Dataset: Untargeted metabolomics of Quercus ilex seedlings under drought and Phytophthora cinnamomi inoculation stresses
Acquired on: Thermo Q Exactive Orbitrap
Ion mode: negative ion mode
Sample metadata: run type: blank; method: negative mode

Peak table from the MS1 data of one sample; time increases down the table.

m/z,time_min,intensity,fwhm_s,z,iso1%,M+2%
295.137,9.46,1.7e5,6,-,-,-
99.926,9.47,8.8e5,5,-,-,-
112.424,9.47,2.3e5,3,-,-,-
113.025,9.48,4.4e5,4,-,-,-
112.418,9.48,2.8e5,3,-,-,-
89.024,9.49,6.0e5,5,-,-,-
367.191,9.49,5.1e5,3,1,28,-
657.288,9.49,5.0e5,2,1,33,-
543.295,9.49,3.7e5,2,1,38,-
424.911,9.49,1.8e5,6,-,-,-
277.144,9.50,7.5e5,3,1,15,-
112.421,9.50,6.9e5,4,-,-,-
234.064,9.50,2.0e5,19,-,-,-
101.934,9.51,2.7e6,6,-,-,-
113.554,9.51,7.4e5,4,-,-,-
246.886,9.51,3.1e5,157,-,-,-
78.959,9.51,1.9e6,5,-,-,-
268.868,9.51,1.7e5,53,-,-,-
102.957,9.52,2.0e6,21,-,-,-
118.030,9.52,2.0e5,36,-,-,-
248.973,9.53,2.8e5,5,-,-,-
271.191,9.53,1.6e5,3,-,-,-
115.921,9.54,3.8e6,2,-,-,-
101.934,9.56,2.7e6,3,-,-,-
99.926,9.56,9.7e5,9,-,-,-
248.973,9.56,2.5e5,4,-,-,-
113.555,9.57,5.9e5,2,-,-,-
112.973,9.57,2.8e5,3,-,-,-
354.851,9.58,1.8e5,42,-,-,-
114.949,9.58,1.7e5,5,-,-,-
112.946,9.59,5.0e5,2,-,-,-
112.994,9.59,3.8e5,4,-,-,-
112.420,9.59,1.0e6,1,-,-,-
101.934,9.60,2.7e6,5,-,-,-
113.555,9.60,1.1e6,1,-,-,-
112.421,9.60,1.1e6,1,-,-,-
78.959,9.61,2.0e6,3,-,-,-
705.327,9.61,5.0e5,3,1,47,-
112.990,9.63,2.9e6,8,-,-,-
313.238,9.63,4.2e5,3,-,-,-
